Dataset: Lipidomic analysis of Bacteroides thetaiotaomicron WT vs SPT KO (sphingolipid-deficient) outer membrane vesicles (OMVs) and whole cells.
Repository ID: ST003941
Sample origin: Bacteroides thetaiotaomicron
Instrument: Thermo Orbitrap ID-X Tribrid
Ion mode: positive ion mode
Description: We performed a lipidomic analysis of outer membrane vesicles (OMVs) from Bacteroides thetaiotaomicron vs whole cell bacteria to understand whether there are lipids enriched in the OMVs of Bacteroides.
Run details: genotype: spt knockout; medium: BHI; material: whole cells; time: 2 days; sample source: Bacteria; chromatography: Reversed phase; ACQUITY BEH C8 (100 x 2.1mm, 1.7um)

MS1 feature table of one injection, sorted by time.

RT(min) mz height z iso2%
11.65 1101.341 6.8e4 - -
11.65 672.829 5.9e4 - -
11.66 827.710 1.2e5 1 -
11.66 352.925 1.0e5 - -
11.66 708.802 5.5e4 - -
11.66 744.774 4.9e4 - -
11.67 1239.841 8.4e4 1 -
11.67 626.797 1.1e5 1 -
11.67 232.928 7.0e4 - -
11.68 810.755 1.4e5 1 32
11.68 1218.921 1.3e5 - -
11.69 815.710 1.5e5 1 -
11.69 1202.898 1.4e5 1 -
11.69 853.726 8.9e4 - -
11.71 1201.894 1.9e5 - -
11.71 872.728 9.5e4 1 -
11.72 1219.925 9.0e4 - -
11.72 1223.876 5.7e4 1 -
11.73 877.684 1.2e5 1 -
11.74 1276.962 7.6e4 1 -
11.74 854.730 6.3e4 - -
11.74 1281.918 5.5e4 - -
11.75 848.770 7.4e4 1 -
11.75 750.738 6.1e4 - -
11.76 1259.936 1.8e5 1 -
11.76 649.446 7.3e4 - -
11.76 573.829 4.9e4 - -
11.76 1298.887 4.9e4 - -
11.76 1282.922 4.8e4 - -
11.77 836.771 5.4e4 - -
11.78 879.741 1.5e5 1 35
11.78 874.786 1.1e5 1 -
11.78 841.727 6.2e4 1 -
11.79 649.947 5.7e4 - -
11.80 756.755 8.8e4 - -
11.80 1297.883 6.2e4 - -
11.82 1261.943 6.7e4 - -
11.82 702.784 5.8e4 - -
11.82 232.928 8.5e4 - -
11.83 237.164 4.9e4 - -
